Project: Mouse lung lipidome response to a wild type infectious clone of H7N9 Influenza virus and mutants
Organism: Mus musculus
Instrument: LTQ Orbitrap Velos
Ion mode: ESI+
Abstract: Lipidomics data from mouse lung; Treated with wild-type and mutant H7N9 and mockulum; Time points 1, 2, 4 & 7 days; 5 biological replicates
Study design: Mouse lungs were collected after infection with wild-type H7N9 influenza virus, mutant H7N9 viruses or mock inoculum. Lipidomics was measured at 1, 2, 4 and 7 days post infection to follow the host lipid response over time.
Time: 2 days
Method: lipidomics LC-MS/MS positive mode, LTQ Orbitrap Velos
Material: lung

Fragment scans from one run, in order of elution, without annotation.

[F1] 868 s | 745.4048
strong (>30%): 603.3922
medium (5-30%): 201.1071 242.1249 297.2213 599.3220 601.3826 713.4144 727.4901
weak (<5%): 199.1068 504.3415

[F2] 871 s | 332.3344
strong (>30%): 119.0858 212.2374 332.3316

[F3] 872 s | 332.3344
strong (>30%): 119.0371 212.1537
medium (5-30%): 212.8534 214.2077
weak (<5%): 269.1885 287.1356 290.3056 314.2555 315.1685

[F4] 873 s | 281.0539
strong (>30%): 263.1720
medium (5-30%): 169.1452 207.1086 235.2551 238.9745 245.1935 262.2708 264.2652
weak (<5%): 193.1453 223.1247

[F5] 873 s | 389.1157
strong (>30%): 95.0862 133.1007 149.0243 223.1978 273.9108 290.9404 333.0898 333.1365
medium (5-30%): 321.1990 337.7517

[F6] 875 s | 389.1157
strong (>30%): 333.2035 344.1217 371.2117
medium (5-30%): 326.1958 329.2370 331.1415 343.0010 353.3032 361.3115 372.2730

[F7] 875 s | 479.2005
strong (>30%): 117.0104 127.0158 147.0209 179.0471 273.0295
medium (5-30%): 165.0315 209.0576 211.0522 227.0683 243.0187

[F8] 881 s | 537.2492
strong (>30%): 149.0450 184.0735 281.0514 282.0515 299.0619 300.0624 416.0371
medium (5-30%): 150.0437 345.9766 415.0364

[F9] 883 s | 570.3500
strong (>30%): 552.4066
medium (5-30%): 184.0386 385.3015 509.2314 553.4380
weak (<5%): 184.9848 185.9961 507.4466 550.4075

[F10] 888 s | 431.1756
strong (>30%): 320.9334 335.1613 375.1341
medium (5-30%): 215.0700 241.2117 271.1858 279.1227 318.9417 343.0541 413.2571

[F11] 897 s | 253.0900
strong (>30%): 194.8788 211.0075 235.1809
medium (5-30%): 137.1098 151.1001 169.0087 193.0732 197.2178 207.2268 217.1852

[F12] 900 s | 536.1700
strong (>30%): 149.0449 281.0512 299.0619 415.0367
medium (5-30%): 167.0554 184.0733 221.0845 341.0183 344.9765 359.0285

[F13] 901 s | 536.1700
strong (>30%): 503.0897 519.0820
medium (5-30%): 281.0132

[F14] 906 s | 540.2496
strong (>30%): 369.1832 439.1285 495.1909
medium (5-30%): 181.0262 283.1097 313.1205
weak (<5%): 179.0469 195.0417 209.0571 383.0655

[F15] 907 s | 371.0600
strong (>30%): 195.0361
medium (5-30%): 116.9682 268.9502 285.0099 310.9973 329.0080 355.0703 371.0551
weak (<5%): 159.0150 353.0437

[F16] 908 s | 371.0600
strong (>30%): 355.0373
medium (5-30%): 259.1329 328.9703 353.0396
weak (<5%): 129.0041 147.0295 195.0561 241.1418 294.9703 311.0304

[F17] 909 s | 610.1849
strong (>30%): 149.0451 184.0734 221.0844 281.0516 285.0100 299.0621 355.0702
medium (5-30%): 239.0953 400.9851 418.9959

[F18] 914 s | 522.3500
strong (>30%): 104.1072 184.0734 185.0771 522.3466
medium (5-30%): 105.1105 186.0779 504.3358
weak (<5%): 106.1106

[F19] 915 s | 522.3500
strong (>30%): 503.3839 504.3601
medium (5-30%): 184.0129 185.0048
weak (<5%): 186.0328 502.3492 505.2201

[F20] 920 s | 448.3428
strong (>30%): 403.1596 448.3398
medium (5-30%): 269.1781 305.1720 336.1047 389.2485 392.0967
weak (<5%): 147.0507 185.0501 329.1133

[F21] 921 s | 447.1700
strong (>30%): 335.1370 391.0977
medium (5-30%): 141.0755 215.0612 222.9810 241.0659 258.9454 271.1497 279.1219 431.0618

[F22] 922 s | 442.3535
strong (>30%): 239.1732 383.2304 397.2840
medium (5-30%): 144.9863 245.1989 270.2970 271.1745 379.2675 424.3511 425.3483

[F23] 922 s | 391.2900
strong (>30%): 149.0235
medium (5-30%): 223.0521 259.0141
weak (<5%): 91.0548 112.9999 153.0407 177.0315 241.0612 297.1265 335.0454

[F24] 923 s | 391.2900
strong (>30%): 148.9642 279.0897
medium (5-30%): 113.0652 166.9592 261.0158 335.0151 373.2740
weak (<5%): 279.8819 346.2721 391.2956

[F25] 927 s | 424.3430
strong (>30%): 245.1937 263.1924 269.1889 283.2732 295.1796 361.2207 365.3087 379.3725 406.3042 407.3601

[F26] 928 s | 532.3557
strong (>30%): 375.1726 431.2350
medium (5-30%): 487.2976
weak (<5%): 319.1099 532.3524

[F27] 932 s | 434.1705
strong (>30%): 297.0984 389.0840
medium (5-30%): 169.1308 321.0907 322.9738 324.9402 353.2701 371.2476 416.3734 417.3483

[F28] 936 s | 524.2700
strong (>30%): 463.2027 481.2505 506.2708
medium (5-30%): 339.3038 464.1731 482.2744 505.3808
weak (<5%): 461.4177 479.2632 507.3784

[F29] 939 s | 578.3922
strong (>30%): 448.3462 504.3552 515.3339 520.2678 533.3109 560.3054 561.2933
medium (5-30%): 437.1620 459.3343 463.3031

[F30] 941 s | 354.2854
strong (>30%): 103.0615 175.0504 337.2386
medium (5-30%): 336.3606
weak (<5%): 309.2374

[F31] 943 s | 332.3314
strong (>30%): 119.0520 212.2011 332.3360
medium (5-30%): 214.2348 287.1163 315.1445
weak (<5%): 136.0946 213.0285 290.1955 314.1627

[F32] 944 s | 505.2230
strong (>30%): 136.9610 211.0072 318.0983 362.2746 364.2821 445.2629 468.0616

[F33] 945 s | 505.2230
strong (>30%): 487.3169 488.3402
medium (5-30%): 362.3377 364.3034 445.2631 486.5034
weak (<5%): 281.0740 363.2582 460.3759 485.5437

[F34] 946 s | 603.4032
strong (>30%): 545.4108
medium (5-30%): 503.2632 532.1544 585.3074
weak (<5%): 494.9382 503.9938 543.3887 544.5339

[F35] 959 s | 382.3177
strong (>30%): 102.9940 174.9911
medium (5-30%): 319.0904 337.2793 364.3235 365.3727
weak (<5%): 323.0410 329.0079 336.2597 347.3295

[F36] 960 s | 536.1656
strong (>30%): 149.0450 281.0515 299.0621 415.0370
medium (5-30%): 167.0555 184.0734 221.0844 341.0183 344.9765 359.0288

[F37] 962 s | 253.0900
strong (>30%): 194.9438 210.9939 217.2158 235.1378
medium (5-30%): 59.0890 123.1094 150.9390 169.0671 193.0094 197.1572

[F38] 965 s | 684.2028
strong (>30%): 149.0450 221.0842 225.0429 285.0099 341.0180 355.0704 359.0287
medium (5-30%): 184.0734 239.0950 299.0615

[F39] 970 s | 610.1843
strong (>30%): 285.0101 355.0704
medium (5-30%): 149.0451 184.0734 221.0845 239.0951 281.0515 299.0623 400.9849 418.9962

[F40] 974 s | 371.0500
strong (>30%): 259.1558 329.0371 353.2136 355.1015
medium (5-30%): 129.0436 147.1317 195.0231 241.2666 311.0846 354.2531

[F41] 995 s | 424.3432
strong (>30%): 407.3041
medium (5-30%): 230.2134 245.1465 263.2451 361.1833 365.2846 379.2769 406.3060
weak (<5%): 295.1840 364.0663

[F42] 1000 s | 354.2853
strong (>30%): 103.0546 175.0657 337.2285
medium (5-30%): 309.2967 336.2736
weak (<5%): 267.0481

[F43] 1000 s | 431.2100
strong (>30%): 431.2117
medium (5-30%): 98.9844 208.9533 210.9504 225.0441 225.0677
weak (<5%): 95.0259 161.0728 337.1938 361.0267

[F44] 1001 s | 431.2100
strong (>30%): 224.9299 318.8809 320.8842 342.9719 375.1245
medium (5-30%): 208.8797 237.0254 311.1741 337.1030 413.2411

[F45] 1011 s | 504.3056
strong (>30%): 363.2450
medium (5-30%): 486.2688 487.2743
weak (<5%): 441.2108 459.2127

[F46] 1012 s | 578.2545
strong (>30%): 321.9189 560.2395
medium (5-30%): 249.9038 267.8751 293.9716 448.9597 488.2268 518.3225 561.3085
weak (<5%): 515.3687

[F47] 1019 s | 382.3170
strong (>30%): 103.0353 174.9962 364.3447
medium (5-30%): 319.2739 327.1901 337.1436 365.3605
weak (<5%): 321.7568 346.3562 347.3890

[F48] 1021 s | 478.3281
strong (>30%): 337.2340 419.2062 460.2492
medium (5-30%): 342.3217 415.2596 420.2550 433.3554 461.2876
weak (<5%): 417.0125 421.3864

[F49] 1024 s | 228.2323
strong (>30%): 192.2305 210.0653 211.1108
medium (5-30%): 88.0465 102.0926 114.1006 170.0941 183.0548 193.1984 200.2529

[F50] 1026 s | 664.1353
strong (>30%): 607.4547 608.4447 621.4807 645.4796 646.4226 647.5015
medium (5-30%): 183.9869 604.3389 618.2931 633.5501

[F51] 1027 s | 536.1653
strong (>30%): 149.0449 281.0513 299.0620 415.0368
medium (5-30%): 167.0555 221.0842 223.0635 341.0182 344.9764 359.0288

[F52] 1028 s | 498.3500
strong (>30%): 184.0734 185.0771 186.0778
weak (<5%): 104.1072 124.9999 167.9799

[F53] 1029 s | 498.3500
strong (>30%): 184.0252 480.3645
medium (5-30%): 185.0101 186.0221 435.3522 453.2812 454.4251 481.3612
weak (<5%): 417.3795 437.3688

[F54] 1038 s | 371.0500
strong (>30%): 259.1288 328.9831 355.1442
medium (5-30%): 128.9783 147.0348 194.9881 241.0660 311.0826 353.0263 354.0736

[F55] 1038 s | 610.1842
strong (>30%): 355.0701
medium (5-30%): 149.0450 184.0734 221.0844 239.0949 281.0514 285.0098 299.0621 400.9855 415.0372

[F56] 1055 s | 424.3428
strong (>30%): 365.2823 407.3262
medium (5-30%): 230.2332 239.2252 245.2008 263.1981 366.2471 379.3281 406.3036
weak (<5%): 361.2659

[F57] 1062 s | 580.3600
strong (>30%): 183.9216 550.1193
medium (5-30%): 324.0650 434.0887 562.2837
weak (<5%): 322.9592 439.4068 490.2727 524.1803 549.2021

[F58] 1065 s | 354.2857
strong (>30%): 103.0385 175.0460 337.2123
medium (5-30%): 336.2652
weak (<5%): 266.9512 309.1111

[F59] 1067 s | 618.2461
strong (>30%): 574.4786
medium (5-30%): 225.9678 305.9646 478.4019 600.2789
weak (<5%): 346.0604 549.3395 559.2816 573.3984 601.4395

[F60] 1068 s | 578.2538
strong (>30%): 104.1072 262.9409 268.0038 322.0148
medium (5-30%): 102.0913 283.9988 294.0201 459.2491 489.2313 507.2407

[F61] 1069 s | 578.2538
strong (>30%): 322.0420 560.2881
medium (5-30%): 488.2878 518.4389 561.0960
weak (<5%): 268.0695 293.9735 517.2906 520.4781 569.9457

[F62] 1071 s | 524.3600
strong (>30%): 184.0536 506.4129
medium (5-30%): 185.0412 186.0517 339.3236 478.4582 479.4816 496.4723 505.4418
weak (<5%): 507.3151

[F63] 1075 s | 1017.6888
strong (>30%): 184.0734
medium (5-30%): 104.1072 496.3398
weak (<5%): 124.9999 478.3283 522.3550

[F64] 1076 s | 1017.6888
strong (>30%): 496.3155 522.3658 625.4437
medium (5-30%): 478.3447 504.3586 510.4285 536.4727 679.5283
weak (<5%): 521.7600 999.6823

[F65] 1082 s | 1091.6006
strong (>30%): 1055.6875
medium (5-30%): 460.2219 496.4215 518.2825 596.4722 680.4121 795.6479 1031.2902 1056.5472 1073.6979

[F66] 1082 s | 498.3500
strong (>30%): 104.1071 184.0733 185.0770 186.0777
medium (5-30%): 105.1104 437.2029 480.3353 498.3456
weak (<5%): 315.2805

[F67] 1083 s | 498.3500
strong (>30%): 479.3819 480.3286
medium (5-30%): 104.0719 184.0058 185.0205 186.0007 480.9803
weak (<5%): 105.0542 478.3676

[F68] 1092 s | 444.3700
strong (>30%): 144.9719 367.2651 381.2040 385.2839 399.2361
medium (5-30%): 265.2049 384.2783 386.3026 426.2746 427.2138

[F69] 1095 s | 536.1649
strong (>30%): 149.0451 281.0516 299.0623 415.0374
medium (5-30%): 167.0557 221.0846 223.0639 341.0186 344.9768 359.0293

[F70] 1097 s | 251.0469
strong (>30%): 233.1483
medium (5-30%): 117.1436 123.1289 167.1441 175.0565 191.1901 205.1496 215.2064 223.1319 234.0501

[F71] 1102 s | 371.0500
strong (>30%): 195.0361
medium (5-30%): 116.9682 268.9500 310.9973 329.0078
weak (<5%): 118.9838 159.0150 192.8976 353.0441 371.0551

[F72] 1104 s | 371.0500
strong (>30%): 329.0216 330.1844
medium (5-30%): 129.0154 147.0153 195.0196 259.1627 294.9705 311.1319 353.1464 355.0830

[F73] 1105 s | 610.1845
strong (>30%): 149.0449 184.0733 221.0843 281.0515 285.0098 299.0618 355.0699
medium (5-30%): 239.0949 266.9990 400.9846

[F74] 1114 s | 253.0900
strong (>30%): 195.0244 210.9963 235.1714
medium (5-30%): 137.1286 179.0776 193.1513 197.1467 207.2381 217.2416 236.1277

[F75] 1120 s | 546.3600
strong (>30%): 104.1072 184.0734
medium (5-30%): 125.0000 487.2700
weak (<5%): 146.9819 486.2685 528.3445

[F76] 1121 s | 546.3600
strong (>30%): 528.3440
medium (5-30%): 183.9673 483.2769 487.2700 501.1704 529.3639
weak (<5%): 361.2571 441.3303 465.3176 486.3703

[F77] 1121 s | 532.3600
strong (>30%): 375.1725 431.2351
medium (5-30%): 100.1122 389.3063 391.3125 487.2971
weak (<5%): 319.1109 390.3087

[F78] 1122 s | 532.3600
strong (>30%): 487.2987
medium (5-30%): 389.2759 390.2825 391.2740 431.2095 514.3786
weak (<5%): 469.2424 486.4880 488.0747 515.3415

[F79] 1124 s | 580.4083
strong (>30%): 184.0821 522.4160 535.2695 562.3759
medium (5-30%): 439.4508 482.4302 520.3168 521.3018 524.2580 563.4476

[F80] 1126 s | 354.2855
strong (>30%): 103.0672 175.0282 337.1854
medium (5-30%): 336.2305
weak (<5%): 267.0581 309.2492

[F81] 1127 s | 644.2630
strong (>30%): 104.1072 185.0982 226.0143 305.9808 644.2632
medium (5-30%): 288.9779 483.2484 504.3456 600.4192 626.2523

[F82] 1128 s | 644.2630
strong (>30%): 600.4365 626.2097
medium (5-30%): 225.9236 504.3666 627.2217
weak (<5%): 305.8676 505.1937 581.4377 599.5737 608.3345

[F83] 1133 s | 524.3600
strong (>30%): 184.0446 505.4221 506.3439
medium (5-30%): 185.0386
weak (<5%): 186.0159 479.2672 504.3999 507.0238

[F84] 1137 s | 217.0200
strong (>30%): 157.0796 173.1708 176.0425 199.0988
medium (5-30%): 129.0408 155.1463 161.1282 175.1692 185.1702 200.1780

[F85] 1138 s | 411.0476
strong (>30%): 217.0181
medium (5-30%): 327.0788
weak (<5%): 130.0863 350.3056 351.3104 369.1262

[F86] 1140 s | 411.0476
strong (>30%): 216.9863
medium (5-30%): 351.3377 369.2289 393.2734
weak (<5%): 350.3019 392.4548

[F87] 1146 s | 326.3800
strong (>30%): 250.9722 326.3802
medium (5-30%): 174.9499 267.1805 268.1922 281.2468 284.3192 285.2021 308.1803 309.2031

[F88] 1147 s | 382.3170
strong (>30%): 103.0125 175.1320 337.2619 364.2718
medium (5-30%): 152.1357 322.0824 336.2300 341.1440 346.3260 365.2581

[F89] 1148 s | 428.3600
strong (>30%): 269.1608 270.1698 318.9574 340.9872 368.2750 369.3053 383.2796
medium (5-30%): 266.2753 298.2158 410.3725

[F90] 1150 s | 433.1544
strong (>30%): 279.0897 320.9966 335.1689 377.0362
medium (5-30%): 215.1054 222.9537 244.9539 271.1965 433.1606
weak (<5%): 322.8072

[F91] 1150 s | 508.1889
strong (>30%): 223.0634 355.0695 367.2847
medium (5-30%): 149.0451 225.0417 281.0515 297.0817 299.0616
weak (<5%): 285.0094 341.0168

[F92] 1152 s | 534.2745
strong (>30%): 433.1671 478.2264
medium (5-30%): 433.8215 489.1190

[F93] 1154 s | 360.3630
strong (>30%): 119.0362 240.2669 360.3590
medium (5-30%): 315.2015
weak (<5%): 91.0735 242.2385 297.2591 342.3715 343.2235

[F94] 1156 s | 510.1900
strong (>30%): 184.0733
medium (5-30%): 104.1072 223.0643 225.0605 255.2321 283.0444 357.0650
weak (<5%): 93.9578 281.0522 352.0924

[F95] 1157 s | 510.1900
strong (>30%): 447.1476 465.0117
medium (5-30%): 223.0169 299.0520 373.0954 492.3217
weak (<5%): 149.0349 297.0860 371.0658 372.1140

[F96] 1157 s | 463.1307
strong (>30%): 445.3858 446.0988
medium (5-30%): 193.0242 197.0864 297.0965 309.3623 403.0626 419.3392 420.2753 444.2994

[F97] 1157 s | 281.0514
strong (>30%): 263.2377 264.2446
medium (5-30%): 165.1348 207.1932 211.1193 217.1320 235.2433 237.1879 245.1756 246.1455

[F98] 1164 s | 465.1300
strong (>30%): 258.9800 447.3618 448.2230
medium (5-30%): 213.0560 255.1465 405.3822 409.2172 419.4297 420.3641 446.4326

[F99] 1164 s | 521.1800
strong (>30%): 104.1071 184.0733
medium (5-30%): 105.1107 185.0764 279.7681 356.9600 435.2180 452.4389 477.2602 506.0192

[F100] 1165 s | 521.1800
strong (>30%): 184.0457 502.4526 503.3969 504.3148
medium (5-30%): 457.2273 460.8907 475.4313 476.3179 505.1047 513.4706

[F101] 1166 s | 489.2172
strong (>30%): 321.0291 377.0916 433.1543 489.2164
medium (5-30%): 117.0102 147.0207 361.0279
weak (<5%): 100.1113 165.0305 193.2435

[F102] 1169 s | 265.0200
strong (>30%): 247.2234
medium (5-30%): 121.0495 149.0006 151.1223 163.1670 219.1613 223.0936 229.1804 246.2007 248.1019

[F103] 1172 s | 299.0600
strong (>30%): 101.0179 109.1016 111.0446 129.0802 156.8293 185.1277 222.9815 249.0386 256.1521 281.1912

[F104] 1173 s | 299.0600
strong (>30%): 281.1562 283.0815
medium (5-30%): 185.0722 199.0508 239.1795 253.1931 257.1540 257.8867 263.0418 267.2387

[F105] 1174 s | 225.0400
strong (>30%): 183.0510 207.1272 208.9736
medium (5-30%): 161.0867 165.1028 179.1911 189.2271 193.1331
weak (<5%): 123.0373 137.0688

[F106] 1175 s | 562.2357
strong (>30%): 475.2213 544.2134
medium (5-30%): 390.2335 433.2537 463.2929 499.3154 502.2260 503.2836 517.2466 545.3012

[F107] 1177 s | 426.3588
strong (>30%): 367.2783 426.3625
medium (5-30%): 247.2268 255.0937 265.2213 269.1566 283.1780 297.1617 311.1920 381.3010

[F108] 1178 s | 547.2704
strong (>30%): 491.3761 528.5237 529.4214 530.4412
medium (5-30%): 362.2952 459.2790 484.4493 485.5490 489.2555 502.3515

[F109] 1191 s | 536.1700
strong (>30%): 149.0450 281.0515 299.0621 415.0371
medium (5-30%): 167.0556 184.0734 221.0844 341.0181 344.9765 359.0291

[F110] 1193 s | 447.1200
strong (>30%): 343.0161 361.0264
medium (5-30%): 149.0449 151.0418 326.9867 341.0184 342.0195 359.0291 360.0310 431.0863

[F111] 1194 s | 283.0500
strong (>30%): 283.0486
weak (<5%): 95.0859 104.9919 109.1014 135.8663 227.1919 252.2695 264.2691 267.0178

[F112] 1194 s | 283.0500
strong (>30%): 265.2119
medium (5-30%): 177.1506 223.1544 227.1805 237.2557 241.1815 247.2396 264.2977 266.1353 267.0203

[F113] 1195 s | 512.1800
strong (>30%): 449.1193 467.0495
medium (5-30%): 225.0425 299.0197 373.0914 375.0801 466.0168 493.4682 494.3714 495.3297

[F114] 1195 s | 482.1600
strong (>30%): 104.1072
medium (5-30%): 105.1106 181.0266 184.0734 240.0996
weak (<5%): 125.0002 182.0294 185.0764 241.1029

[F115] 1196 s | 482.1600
strong (>30%): 104.1112 464.3542 465.3806
medium (5-30%): 181.0262 240.1053 241.0517 341.4033 419.3350 422.4170 437.3581

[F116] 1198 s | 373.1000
strong (>30%): 283.2635 287.0068
medium (5-30%): 268.9950 284.2668 285.0096 286.0101 357.0676
weak (<5%): 195.0361 196.0392 197.0408

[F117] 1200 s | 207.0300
strong (>30%): 125.0713 207.0321
medium (5-30%): 164.9306
weak (<5%): 109.1019 147.1172 161.0973 165.9995 189.0912 189.1275 189.1642

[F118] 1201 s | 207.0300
strong (>30%): 165.9992 189.1436
medium (5-30%): 121.0208 125.1061 133.0529 134.9933 147.1089 149.0655 190.0312 192.9149
